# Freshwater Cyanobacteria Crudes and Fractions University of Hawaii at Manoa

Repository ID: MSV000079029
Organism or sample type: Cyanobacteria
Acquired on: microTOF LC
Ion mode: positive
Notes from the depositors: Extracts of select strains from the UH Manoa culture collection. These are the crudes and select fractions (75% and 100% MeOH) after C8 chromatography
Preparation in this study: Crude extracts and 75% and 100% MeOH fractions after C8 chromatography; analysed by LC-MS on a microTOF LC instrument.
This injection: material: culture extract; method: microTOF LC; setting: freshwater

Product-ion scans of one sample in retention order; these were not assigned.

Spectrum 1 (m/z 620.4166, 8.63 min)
(351.9651, 1.6); (393.9747, 3.0); (413.9833, 2.1); (415.9669, 2.3); (455.9961, 2.1); (457.9875, 1.7); (475.9842, 2.1); (477.9921, 3.6); (540.0074, 6.4); (615.4423, 1.8);
(616.4521, 3.7); (617.4540, 13.6); (618.4633, 6.0); (620.4175, 100.0)

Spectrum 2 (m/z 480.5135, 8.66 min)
(240.2721, 1.0); (242.2876, 1.9); (245.2278, 0.7); (256.2674, 2.9); (257.2607, 1.0); (268.3088, 1.4); (270.3169, 2.4); (284.2963, 1.7); (324.3715, 0.8); (329.1714, 0.7);
(443.3365, 0.8); (477.3983, 1.8); (478.4050, 1.8); (480.5148, 100.0)

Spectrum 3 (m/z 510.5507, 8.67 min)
(242.2858, 1.1); (243.2895, 1.0); (268.3044, 2.5); (270.3180, 3.2); (284.2994, 1.3); (312.3302, 1.0); (507.3669, 1.6); (507.5370, 1.3); (508.5394, 28.7); (510.5558, 100.0)

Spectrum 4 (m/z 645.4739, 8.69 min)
(291.1939, 1.5); (292.2022, 1.6); (319.2282, 2.9); (320.2343, 0.8); (347.2151, 2.2); (349.2294, 1.0); (375.2557, 1.0); (377.2595, 0.7); (573.4107, 0.8); (599.4430, 0.9);
(642.4599, 1.6); (642.9307, 0.8); (643.4634, 4.0); (645.4752, 100.0)

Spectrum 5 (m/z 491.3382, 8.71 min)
(209.0819, 6.8); (210.0855, 1.2); (235.0927, 2.2); (236.1032, 0.9); (283.2655, 14.1); (284.2705, 3.0); (364.4003, 1.0); (366.4077, 1.0); (400.3678, 1.2); (456.4573, 0.9);
(488.3603, 1.0); (488.4535, 2.9); (489.3872, 7.3); (491.3383, 100.0)

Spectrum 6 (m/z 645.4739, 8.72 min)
(283.2629, 1.5); (291.1965, 4.2); (319.2251, 4.0); (320.2305, 1.6); (347.2234, 2.5); (375.2521, 2.6); (377.2578, 1.0); (543.3689, 0.7); (583.4764, 0.9); (589.4778, 0.8);
(641.4594, 1.0); (642.5016, 1.4); (643.4650, 5.9); (645.4738, 100.0)

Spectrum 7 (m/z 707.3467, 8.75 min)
(193.0547, 10.9); (237.0803, 16.1); (277.0699, 15.6); (283.2632, 24.4); (284.2781, 6.8); (395.0854, 7.9); (425.0831, 64.8); (426.0881, 10.2); (505.4261, 5.3); (663.4561, 6.2);
(703.5228, 10.6); (704.5161, 23.0); (705.4863, 26.4); (707.3434, 100.0)

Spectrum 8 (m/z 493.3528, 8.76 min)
(211.0973, 1.7); (215.1286, 0.7); (237.1122, 2.3); (283.2666, 12.5); (284.2701, 2.5); (298.3452, 0.6); (390.3483, 0.6); (431.3825, 0.5); (490.4078, 0.7); (491.3551, 2.3);
(493.3529, 100.0)

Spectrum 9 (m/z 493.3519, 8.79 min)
(240.2659, 1.5); (254.2504, 1.8); (270.2865, 3.2); (283.2671, 9.0); (284.2769, 2.4); (298.3389, 2.4); (400.3670, 1.8); (401.3667, 2.0); (417.3640, 5.3); (431.3791, 1.7);
(475.4150, 1.6); (490.4196, 2.4); (491.3582, 6.2); (493.3509, 100.0)

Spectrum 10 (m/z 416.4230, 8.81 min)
(218.1873, 2.4); (268.3168, 3.3); (296.3337, 13.6); (297.3296, 5.0); (298.3442, 5.4); (301.1416, 3.1); (324.3653, 15.5); (405.7745, 2.6); (412.4822, 4.7); (413.2808, 3.3);
(413.4730, 5.0); (414.2809, 6.9); (414.3923, 4.8); (416.4213, 100.0)

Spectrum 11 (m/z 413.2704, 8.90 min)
(301.1446, 13.9); (410.4738, 100.0); (411.4773, 30.9); (413.2700, 37.4)

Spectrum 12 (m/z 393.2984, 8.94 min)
(149.0290, 19.6); (150.0423, 18.6); (270.3148, 29.4); (279.1580, 17.7); (283.3378, 20.6); (298.3274, 30.4); (364.2999, 19.6); (376.3455, 26.5); (379.3441, 22.5); (389.4006, 23.5);
(390.3017, 25.5); (390.3910, 50.0); (391.2103, 32.3); (393.3036, 100.0)
